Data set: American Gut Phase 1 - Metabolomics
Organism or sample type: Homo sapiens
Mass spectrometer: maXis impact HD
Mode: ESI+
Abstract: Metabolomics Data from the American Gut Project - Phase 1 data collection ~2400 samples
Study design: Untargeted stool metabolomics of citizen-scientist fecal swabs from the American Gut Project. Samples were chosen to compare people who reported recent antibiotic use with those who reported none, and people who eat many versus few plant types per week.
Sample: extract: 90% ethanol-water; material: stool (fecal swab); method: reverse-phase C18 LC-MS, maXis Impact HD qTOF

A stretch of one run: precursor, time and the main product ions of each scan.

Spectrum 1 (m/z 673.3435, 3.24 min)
mz,intensity
671.3450,999
673.3477,242
613.3383,74
671.2391,21
437.6853,14
584.3082,14
344.1772,13
102.0536,12
604.0995,12
191.0930,11
614.3463,11
418.1384,10

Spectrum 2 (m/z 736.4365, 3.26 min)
mz,intensity
736.4304,999
478.2967,244
387.1967,178
307.9660,166
142.0927,161
665.9196,161
219.1204,155
442.0783,150
690.0215,150
595.6046,144
611.7435,144
625.9039,144
99.0386,133
223.1248,133
427.0897,133
712.8041,133
388.8940,122
580.7887,122

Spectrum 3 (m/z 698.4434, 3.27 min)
mz,intensity
696.4382,999
133.0841,326
89.0583,273
679.4127,272
698.4438,95
177.1079,95
680.4150,92
134.0900,26
221.1345,21
87.0407,20
681.4156,19
309.1892,19
696.3657,17
90.0617,16
696.3089,14
131.0702,13
178.1173,10

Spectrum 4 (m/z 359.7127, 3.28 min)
mz,intensity
89.0582,999
133.0837,639
166.0884,629
144.0760,581
351.1983,554
210.1163,487
188.1014,407
232.1276,225
177.1106,208
254.1427,97
277.0918,89
340.7082,88
337.1680,87
134.0868,86
303.1103,73
331.1713,73
352.2040,73
340.2090,72

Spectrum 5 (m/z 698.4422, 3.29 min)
mz,intensity
696.4373,999
679.4117,272
133.0835,235
89.0579,172
177.1106,103
680.4150,95
698.4474,75
87.0421,37
134.0897,24
90.0628,17
696.3094,15
221.1361,14
175.0964,14
309.1944,13
681.4229,12
353.2206,10

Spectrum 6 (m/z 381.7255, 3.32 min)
mz,intensity
89.0586,999
133.0842,691
166.0883,529
188.1017,517
373.2130,453
144.0749,425
177.1092,341
210.1127,266
232.1282,206
373.7110,181
254.1422,128
362.2232,96
371.2396,95
221.1402,92
90.0607,73
211.0963,63
298.1668,60
251.0769,53

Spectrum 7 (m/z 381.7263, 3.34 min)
mz,intensity
89.0579,999
133.0846,732
373.2127,534
144.0750,449
188.1000,446
177.1090,381
166.0887,354
373.7171,262
210.1191,237
232.1241,229
254.1405,225
221.1403,118
374.2157,114
362.2190,112
362.7308,93
240.1128,74
155.0959,72
187.9726,64

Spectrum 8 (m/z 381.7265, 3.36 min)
mz,intensity
89.0584,999
133.0840,906
166.0894,766
188.1018,541
373.2119,491
144.0769,408
177.1080,302
210.1175,252
103.0361,219
249.1121,219
159.0064,159
221.1337,156
373.7155,156
195.1291,153
362.2193,146
111.0460,129
266.1245,129
143.9209,123

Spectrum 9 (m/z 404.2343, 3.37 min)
mz,intensity
89.0579,999
166.0884,796
133.0844,623
395.2249,592
188.1035,391
210.1078,344
144.0772,315
232.1276,312
373.2187,242
254.1451,239
261.1266,223
177.1123,220
381.1912,181
195.1168,169
373.7133,169
134.0876,165
393.2487,156
90.0605,153

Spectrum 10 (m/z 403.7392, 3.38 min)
mz,intensity
89.0582,999
133.0844,662
395.2248,613
188.1007,395
144.0746,382
166.0889,375
232.1285,281
210.1134,241
395.7318,208
177.1104,200
384.2364,198
254.1463,113
392.7487,100
221.1395,87
134.0873,83
243.1558,68
381.1869,68
396.2322,64

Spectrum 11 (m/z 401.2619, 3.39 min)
mz,intensity
89.0586,999
133.0836,645
177.1098,619
384.2326,528
166.0899,383
395.2283,321
144.0764,277
233.0646,275
102.0674,248
188.0983,218
210.1146,194
393.2439,162
381.1962,157
155.0993,152
174.0776,145
399.2268,125
232.1240,118
384.7297,118

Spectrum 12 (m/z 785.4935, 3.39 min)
mz,intensity
785.4974,999
133.0833,564
177.1090,397
89.0581,362
767.4592,343
131.0657,73
753.2897,59
302.0556,55
235.0984,52
475.0527,49
656.7609,48
265.1587,46
441.8088,45
616.1758,45
726.2976,45
767.3983,45
768.4854,45
555.6094,43

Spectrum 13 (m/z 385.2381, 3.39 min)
mz,intensity
89.0578,999
133.0841,713
177.1115,621
102.0658,373
146.0921,326
80.0541,297
155.0982,220
124.0790,191
199.1234,91
134.0881,87
90.0608,80
221.1368,75
249.0988,75
168.1023,67
111.0713,66
178.1142,56
164.1021,54
123.0248,52

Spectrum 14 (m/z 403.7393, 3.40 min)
mz,intensity
89.0584,999
133.0837,976
395.2284,884
166.0889,588
177.1104,545
188.1011,480
384.2367,460
395.7275,359
144.0769,330
254.1400,222
232.1295,180
210.1161,177
102.0679,137
211.1173,128
243.1544,124
221.1355,116
384.7408,107
284.1407,102

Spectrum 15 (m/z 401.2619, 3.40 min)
mz,intensity
89.0581,999
166.0851,773
133.0861,572
199.1233,430
188.1011,411
210.1132,399
395.2321,358
384.2386,333
177.1106,330
243.1488,299
221.1351,276
265.1675,242
399.2006,214
232.1282,154
384.1609,154
195.1189,148
276.1754,148
353.2213,148

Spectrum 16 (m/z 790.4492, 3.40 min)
mz,intensity
790.4493,999
786.4967,61
543.0190,52
545.7680,47
168.0348,43
184.0628,40
727.1330,37
557.0888,36
787.8938,36
347.0022,35
609.0864,35
625.5581,33
728.1029,33
785.9670,33
428.2646,32
134.0782,31
281.1842,31
287.0454,31

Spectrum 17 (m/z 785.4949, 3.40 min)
mz,intensity
133.0842,999
785.4960,581
177.1116,431
767.4606,341
87.0418,180
782.4700,110
89.0583,108
175.0928,95
583.2863,88
731.4119,83
770.5007,83
769.4535,80
172.0902,78
304.9645,75
504.1383,73
654.5885,73
675.2358,73
593.0037,68

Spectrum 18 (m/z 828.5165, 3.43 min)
mz,intensity
828.5209,999
89.0561,361
133.0816,348
219.1196,194
177.1082,171
337.1888,122
795.4042,105
811.5081,105
557.6600,102
99.0843,99
257.0893,99
263.0357,99
404.1957,99
647.6716,99
286.2108,95
562.0148,95
587.2989,95
168.9503,92

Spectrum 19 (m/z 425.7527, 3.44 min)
mz,intensity
89.0580,999
417.2372,874
133.0838,782
188.1030,616
166.0883,516
177.1096,359
232.1258,353
144.0752,321
210.1151,318
254.1454,304
276.1518,225
406.7516,221
417.7481,212
243.1478,191
221.1365,163
189.0431,102
199.1333,101
211.1198,101

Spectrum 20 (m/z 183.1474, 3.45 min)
mz,intensity
156.1357,999
183.1453,672
159.9675,186
97.9660,99
85.0409,87
151.0638,78
115.9705,71
141.9540,59
176.9866,57
113.9622,54
157.1426,47
163.9414,42
155.8835,38
156.0600,38

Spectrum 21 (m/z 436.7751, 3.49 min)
mz,intensity
133.0840,999
89.0582,667
177.1102,631
221.1364,343
199.1228,247
144.0760,187
166.0887,181
210.1154,141
428.2627,136
175.0910,128
80.0515,119
435.2216,117
90.0609,112
239.1550,111
124.0773,110
265.1574,104
188.1018,88
283.1732,84

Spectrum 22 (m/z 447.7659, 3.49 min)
mz,intensity
89.0589,999
210.1160,723
177.1105,642
166.0886,576
254.1422,537
133.0851,514
439.2500,468
221.1384,364
428.2647,300
144.0740,229
232.1306,229
439.7531,219
102.0649,177
188.0995,162
265.1687,155
284.1354,138
261.1399,130
437.2355,130

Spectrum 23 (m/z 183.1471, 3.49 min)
mz,intensity
156.1367,999
183.1494,152
141.9525,137
131.9741,90
97.9661,83
113.9623,83
85.0636,64
123.0770,54
139.9860,52
105.0285,46
115.9580,42
156.1125,42
157.1409,40
168.9632,40
181.0549,39

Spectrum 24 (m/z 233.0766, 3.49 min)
mz,intensity
233.0776,999
186.1858,187
230.0977,70
212.0904,68
94.0803,61
130.0276,52
210.9312,51
184.0756,47
187.1840,47
172.1669,44
221.0925,40
130.0628,38
191.9456,33
214.1926,33
203.0797,31
171.1374,30

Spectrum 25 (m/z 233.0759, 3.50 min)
mz,intensity
233.0770,999
181.0721,89
186.1796,83
186.0844,72
186.1986,67
205.0348,63
187.0936,52
211.9832,52
190.0707,49
106.0851,47
150.0881,47
179.0373,45
88.0732,43
92.1277,40
204.0180,36
137.9491,34
182.0938,31

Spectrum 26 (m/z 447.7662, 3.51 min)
mz,intensity
89.0578,999
133.0848,584
177.1111,443
439.2468,443
221.1313,324
446.2451,264
134.0893,210
188.1042,189
439.7560,185
276.1544,182
144.0736,179
428.2672,176
210.1103,163
306.1739,157
196.0862,151
235.1126,145
166.0866,141
307.1282,135

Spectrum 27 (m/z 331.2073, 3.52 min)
mz,intensity
331.2068,999
329.1918,184
181.7769,75
286.0589,55
144.0739,48
199.0737,44
150.0939,39
241.1177,38
273.1156,38
258.1106,36
153.0006,35
215.0793,33
251.0009,33
83.0841,32
168.0284,32
329.2344,32
131.0816,30
223.0879,30

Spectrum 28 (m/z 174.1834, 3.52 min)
mz,intensity
174.1819,999
154.0719,92
115.0748,75
90.9466,70
131.9909,70
150.0064,65
130.9640,62
137.0239,57
156.0982,55

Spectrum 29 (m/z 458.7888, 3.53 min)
mz,intensity
133.0848,999
89.0583,851
177.1114,676
457.2345,258
221.1366,243
188.1013,232
243.1510,197
265.1643,190
210.1170,179
144.0760,168
155.0956,165
146.0941,140
166.0915,139
199.1228,125
134.0888,118
102.0660,112
309.1881,85
287.1805,75

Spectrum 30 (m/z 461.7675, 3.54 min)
mz,intensity
133.0833,999
89.0579,940
144.0736,390
188.1044,348
177.1118,301
199.1221,294
232.1280,237
102.0672,233
221.1371,230
166.0872,197
155.0953,193
210.1162,190
178.1111,146
134.0864,134
459.2897,132
168.1068,120
450.7680,120
177.0142,106

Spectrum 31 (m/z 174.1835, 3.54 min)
mz,intensity
174.1830,999
90.9018,124
140.0326,63
122.0219,48
150.0086,46
132.9664,40
172.0602,40
115.0064,36
111.0256,35
157.1766,33

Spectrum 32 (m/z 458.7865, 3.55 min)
mz,intensity
89.0579,999
133.0827,667
177.1097,549
221.1376,371
199.1258,203
175.0940,176
450.2704,172
232.1305,146
265.1557,132
155.0997,128
309.1909,128
90.0621,107
450.7677,99
294.1592,97
457.2132,91
458.7879,91
166.0907,87
243.1496,87

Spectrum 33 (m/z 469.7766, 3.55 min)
mz,intensity
133.0840,999
461.2676,882
450.2716,725
195.0880,569
177.1087,524
210.1158,435
188.0988,357
166.0899,329
199.1252,324
89.0576,312
298.1710,279
219.1338,234
175.1017,229
146.0941,212
393.0919,195
341.0371,179
348.1682,179
413.1230,179

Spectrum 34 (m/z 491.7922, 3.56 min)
mz,intensity
89.0579,999
133.0836,316
166.0872,308
483.2762,269
491.7889,269
483.7829,244
210.1163,232
254.1429,229
243.1523,210
144.0740,170
276.1587,163
480.8042,163
472.2803,160
177.1161,158
274.1396,141
146.0785,128
232.1301,128
102.0657,121

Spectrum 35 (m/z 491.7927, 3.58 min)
mz,intensity
133.0817,999
188.1032,715
89.0563,641
483.7758,455
480.8023,431
177.1078,408
243.1524,338
166.0836,303
144.0781,299
210.1155,222
124.0801,218
327.2060,214
232.1166,198
481.8066,183
472.2940,179
472.7950,167
218.1122,159
251.0780,159

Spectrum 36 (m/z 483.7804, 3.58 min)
mz,intensity
89.0587,999
133.0844,860
177.1077,314
188.1003,296
155.0980,278
166.0894,260
102.0660,226
134.0934,175
199.1248,175
210.1167,175
265.1589,175
221.1338,151
87.0393,148
169.1103,139
481.2548,139
90.0701,121
146.0900,103
287.1698,103

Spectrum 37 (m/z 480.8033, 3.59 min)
mz,intensity
89.0579,999
133.0839,536
221.1379,449
177.1084,425
155.0966,233
210.1138,214
124.0774,182
166.0895,180
472.7878,144
175.0932,127
232.1285,114
479.2441,114
199.1232,112
480.8068,108
397.2362,106
459.2980,99
243.1512,91
270.9340,91

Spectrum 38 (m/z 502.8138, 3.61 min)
mz,intensity
89.0583,999
133.0831,874
177.1101,825
501.2587,425
199.1264,338
210.1149,276
221.1354,247
166.0897,234
502.8091,162
494.7989,155
87.0425,141
102.0707,139
155.0965,139
188.1014,135
208.1400,131
178.1139,126
232.1311,124
243.1473,120

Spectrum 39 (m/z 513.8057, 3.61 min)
mz,intensity
133.0840,999
177.1113,949
505.2893,879
89.0568,743
513.8047,735
254.1419,570
188.0991,458
276.1534,388
505.8012,376
221.1356,330
502.8180,301
144.0758,297
210.1120,293
494.2934,293
232.1261,264
277.0894,256
298.1666,248
248.1638,202

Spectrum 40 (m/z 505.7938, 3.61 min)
mz,intensity
89.0591,999
133.0834,641
177.1111,513
188.1038,467
221.1371,270
134.0885,213
166.0829,210
232.1263,199
494.2989,188
87.0456,175
199.1251,147
144.0741,134
230.1579,134
265.1534,123
232.8822,115
486.3208,115
102.0680,98
503.2911,98

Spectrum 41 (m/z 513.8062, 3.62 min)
mz,intensity
133.0847,999
505.2962,583
513.8106,469
89.0568,412
144.0768,384
505.7917,323
221.1322,301
166.0842,289
210.1152,285
254.1414,257
177.1079,238
232.1274,231
483.2800,203
321.1157,171
494.3104,168
80.0534,140
188.0975,140
429.5201,124

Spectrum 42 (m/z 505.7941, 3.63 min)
mz,intensity
89.0570,999
133.0841,678
177.1120,389
254.1424,357
103.0412,283
166.0856,241
199.1131,138
494.3488,132
232.1295,129
117.0939,122
287.1779,112
188.1008,109
134.0879,103
221.1427,103
343.2022,100
210.1156,96
290.1257,96
495.8029,96

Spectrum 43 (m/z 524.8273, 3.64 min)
mz,intensity
133.0858,999
523.2678,544
89.0575,477
243.1510,322
221.1311,235
102.0657,225
177.1125,213
516.3173,210
124.0812,198
144.0742,186
265.1718,184
524.8347,177
320.1748,174
166.0816,155
90.0604,148
131.0717,121
227.1069,116
296.7072,111

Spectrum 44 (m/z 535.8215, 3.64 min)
mz,intensity
177.1088,999
133.0864,892
89.0578,794
527.3083,471
254.1369,436
144.0751,381
232.1291,361
210.1166,240
221.1399,240
516.3135,185
533.3495,167
122.0637,156
265.1706,153
155.0954,150
533.8463,124
505.2986,121
166.0934,118
525.3279,118

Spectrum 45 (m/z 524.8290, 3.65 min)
mz,intensity
133.0828,999
89.0587,955
177.1113,711
221.1364,279
265.1682,261
166.0903,259
210.1151,200
199.1229,181
155.0941,169
523.2750,150
524.8333,136
134.0889,133
371.2084,123
188.1075,115
102.0671,113
232.1234,110
516.3151,110
254.1409,108

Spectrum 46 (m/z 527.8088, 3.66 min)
mz,intensity
89.0581,999
133.0832,899
177.1123,608
144.0757,247
166.0858,196
210.1121,139
525.2998,137
526.2817,137
221.1316,129
313.1371,110
245.0142,91
113.0585,89
102.0694,86
527.8118,86
478.6918,84
517.2560,84
107.0687,81
525.2594,81

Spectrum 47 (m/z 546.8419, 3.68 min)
mz,intensity
133.0843,999
89.0577,710
177.1108,661
221.1358,447
166.0874,323
188.0988,323
243.1517,288
545.2826,248
265.1695,216
546.8421,196
459.2853,155
144.0740,144
254.1414,131
117.0908,124
199.1257,110
210.1176,102
134.0872,101
232.1354,97

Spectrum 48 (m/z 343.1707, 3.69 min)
mz,intensity
343.1714,999
269.9781,85
324.1220,82
223.0616,80
314.1058,77
164.0164,67
211.1224,67
255.1586,67
268.1864,67
307.1573,67
140.9961,64
163.1179,64
260.2184,62
235.9591,59
234.1088,54
133.0827,51
267.2041,49
317.2778,49

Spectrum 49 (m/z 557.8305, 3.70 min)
mz,intensity
210.1148,999
133.0849,937
549.3163,858
557.8368,847
89.0590,784
549.8307,689
177.1098,683
221.1368,649
254.1395,638
546.8484,604
547.3380,344
166.0863,310
547.8445,310
375.0914,288
146.0878,282
550.3185,260
276.1492,254
501.1412,254

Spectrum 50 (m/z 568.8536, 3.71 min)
mz,intensity
133.0844,999
89.0583,997
177.1090,522
221.1376,381
567.2960,303
144.0735,278
243.1495,229
208.1314,178
102.0638,162
166.0856,157
210.1184,141
155.1006,139
90.0617,120
309.1920,118
117.0875,113
230.1498,99
192.7696,97
353.2112,95

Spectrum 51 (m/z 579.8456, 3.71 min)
mz,intensity
571.3312,999
133.0847,809
579.8387,775
89.0586,649
571.8381,384
320.1804,370
569.3547,340
572.3511,245
274.1778,217
188.0994,211
577.3713,207
177.1121,194
164.0885,163
298.6750,160
577.8730,160
568.8599,153
144.0691,150
155.0997,150

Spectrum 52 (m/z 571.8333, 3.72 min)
mz,intensity
89.0585,999
133.0845,883
199.1206,403
177.1097,383
87.0427,274
188.1018,226
243.1499,213
221.1368,200
166.0877,190
210.1100,190
571.8321,168
124.0831,151
232.1261,145
107.0736,135
164.1053,129
131.0674,122
91.0634,116
237.0359,116

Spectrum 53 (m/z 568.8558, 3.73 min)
mz,intensity
133.0846,999
89.0580,915
177.1095,498
221.1380,462
560.3456,353
155.0974,308
166.0907,302
210.1156,280
243.1485,246
87.0448,187
175.0948,145
351.7056,134
190.1206,126
188.1097,118
199.1326,118
161.1214,106
232.1290,106
207.1016,104

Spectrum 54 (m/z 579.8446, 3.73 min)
mz,intensity
579.8464,999
89.0575,637
193.0465,608
133.0843,544
188.0988,528
571.3323,516
221.1376,435
177.1090,415
577.3673,395
549.8304,318
571.8312,286
87.0428,282
569.3568,278
577.8696,274
210.1125,230
131.0726,226
568.8698,210
199.0870,189

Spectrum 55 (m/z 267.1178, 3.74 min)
mz,intensity
267.1180,999
207.1001,172
165.0162,124
211.1271,115
149.0077,90
143.1000,87
84.9579,84
129.1011,84
154.9410,82
229.0588,76
184.8274,70
242.0922,56
258.1619,56
127.1131,53
184.0249,53

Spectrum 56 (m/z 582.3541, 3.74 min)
mz,intensity
133.0847,999
89.0585,631
177.1108,334
155.0954,229
580.3494,229
221.1352,202
90.0602,179
243.1452,154
580.3141,130
168.1060,128
80.0558,122
175.0911,109
111.0695,103
188.1033,95
166.0986,90
151.8191,86
146.0920,84
131.0677,80

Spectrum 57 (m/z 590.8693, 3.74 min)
mz,intensity
133.0839,999
89.0582,661
589.3206,279
188.1051,276
221.1365,220
134.0878,210
177.1117,203
549.3198,203
538.3298,200
210.1142,196
555.0039,169
175.0898,155
178.1118,155
281.0272,141
496.3854,134
560.8483,131
264.0565,124
349.6869,124

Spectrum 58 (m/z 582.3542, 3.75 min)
mz,intensity
133.0841,999
89.0585,740
177.1091,506
221.1374,329
117.0895,243
155.0978,157
199.1241,133
265.1547,117
254.1350,112
210.1164,107
580.3321,107
178.1132,94
134.0832,93
283.1702,93
243.1427,82
571.8230,82
198.8569,80
579.8513,73

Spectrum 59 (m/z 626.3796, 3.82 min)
mz,intensity
623.0314,999
624.0341,282
541.0113,115
177.1114,113
622.0332,59
133.0844,53
221.1351,50
331.9557,47
289.9425,46
414.9800,44
374.9762,37
477.9866,37
413.9726,35
242.9282,34
89.0582,34
245.9350,33
559.0301,32
243.9372,31

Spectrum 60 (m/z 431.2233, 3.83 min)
mz,intensity
431.2245,999
80.0538,117
89.0568,100
177.1148,63
379.0332,48
133.0827,47
142.0895,42
232.1272,33
243.1574,33
124.0809,31
429.1862,30
166.0912,28
365.1483,28
190.1194,27
311.1026,27
342.9995,27
244.9797,25
335.0466,25

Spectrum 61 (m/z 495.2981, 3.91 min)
mz,intensity
414.3373,999
396.3252,643
495.3001,608
415.3381,436
397.3341,145
177.1103,140
416.3418,129
133.0847,108
210.1135,75
235.7906,61
428.2721,53
459.5381,53
155.0905,46
304.0730,45
489.9587,45
287.0330,43
413.4480,43
166.0860,42

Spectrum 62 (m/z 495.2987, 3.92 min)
mz,intensity
414.3374,999
396.3250,426
415.3388,272
495.3005,227
177.1097,170
397.3290,125
265.1666,94
89.0561,90
280.1928,87
133.0865,77
250.7946,67
161.0695,65
320.6910,63
285.0466,58
479.9003,58
269.1811,57
365.1985,55
144.0772,52

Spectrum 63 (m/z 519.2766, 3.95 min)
mz,intensity
519.2771,999
89.0574,57
215.1211,39
166.0845,38
517.2937,35
221.1386,33
125.0254,28
443.2213,28
188.1050,26
516.2856,26
102.0662,26
426.4688,26
95.0820,25
461.2082,25
190.1177,24
235.7924,23
441.2166,23
442.2214,23

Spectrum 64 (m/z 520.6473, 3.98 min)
mz,intensity
89.0579,999
133.0839,486
177.1103,449
221.1358,337
210.1159,237
298.1697,237
155.0954,225
80.0517,205
124.0800,165
166.0880,148
251.1252,148
452.9904,136
518.5707,136
240.0162,132
283.1909,128
318.6710,124
285.0965,112
353.1956,112

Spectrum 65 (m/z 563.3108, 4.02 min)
mz,intensity
199.1206,999
133.0850,790
89.0561,701
561.3293,701
177.1130,596
265.1406,537
479.4545,537
489.2645,522
144.0745,477
188.1060,477
471.7617,477
542.7579,477
134.0901,447
561.2381,447
523.3271,432
560.3727,432
263.0332,417
299.0105,417

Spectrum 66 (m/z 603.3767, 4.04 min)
mz,intensity
215.1260,999
259.1506,314
603.3801,292
567.3412,236
585.3417,220
303.1808,180
568.3497,144
586.3547,115
133.0850,109
129.0694,84
89.0565,79
197.1175,68
216.1292,68
217.1369,60
413.2434,60
600.0739,57
468.5506,52
225.1671,50

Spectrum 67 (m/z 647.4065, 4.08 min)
mz,intensity
215.1248,999
647.4036,238
629.3745,168
259.1511,166
630.3724,124
347.2048,112
216.1284,107
303.1791,90
611.3556,90
474.1469,77
97.1011,75
133.0867,67
644.0001,67
107.0825,65
388.2181,65
546.7416,65
195.0765,60
207.1618,54

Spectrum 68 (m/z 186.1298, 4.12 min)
mz,intensity
163.1133,999
145.1019,273
127.0919,209
75.0241,156
181.1253,140
118.9404,119
162.9790,108
164.1978,96
107.0548,81
89.9343,71
166.9722,69
163.9644,65
182.0893,60
126.1375,52
123.1122,50
93.0362,48
163.9348,35
181.9485,33

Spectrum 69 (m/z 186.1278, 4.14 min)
mz,intensity
163.1135,999
145.0991,211
181.1252,195
186.1310,172
127.0938,130
182.1306,99
174.1099,90
128.0944,78
84.9530,72
116.9269,65
108.0925,60
116.9715,60
128.9473,60
163.0891,60
87.0240,58
93.0323,56
110.9743,56
115.0560,54

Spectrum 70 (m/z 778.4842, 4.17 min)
mz,intensity
778.4860,999
215.1265,565
259.1520,450
138.0428,137
339.1373,125
739.3608,125
482.3039,112
701.8557,106
743.4544,106
603.9430,97
514.0715,94
567.3269,94
368.9645,91
484.6672,91
197.1086,87
276.8195,87
341.8693,87
541.2499,87

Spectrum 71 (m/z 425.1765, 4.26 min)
mz,intensity
425.1742,999
166.1210,127
125.0937,121
366.1575,121
400.9644,104
166.0882,98
381.9221,95
156.0729,91
412.0558,91
179.0812,88
289.1674,88
197.1312,85
311.2089,85
420.1557,85
89.0202,82
337.2090,82
121.0963,78
205.0054,78

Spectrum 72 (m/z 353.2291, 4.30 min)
mz,intensity
353.2280,999
351.2149,175
293.1379,101
95.0826,82
255.1788,74
102.0668,58
337.3211,56
215.1820,53
318.9494,53
144.9790,51
295.1654,51
337.1004,48
233.0431,45
157.0873,42
329.0896,42
247.1274,40
315.0464,40
169.1210,38

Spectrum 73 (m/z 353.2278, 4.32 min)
mz,intensity
353.2279,999
143.1072,43
351.2125,32
351.1609,24
123.0998,23
193.1247,23
159.1155,22
335.6919,22
235.1359,21
260.1165,21
283.0836,20
211.1279,20
306.1155,18
294.1456,17
95.0875,17
345.1779,16
271.0397,15
342.6634,15

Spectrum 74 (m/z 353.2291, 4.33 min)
mz,intensity
353.2293,999
351.2203,34
351.1465,29
93.0660,26
184.9877,23
327.2876,23
211.1253,21
160.1181,18
210.0382,18
250.9942,16
121.0611,15
301.0829,15
335.2184,15
317.9124,14
134.0238,14
166.0878,14
211.9366,14
180.1053,13
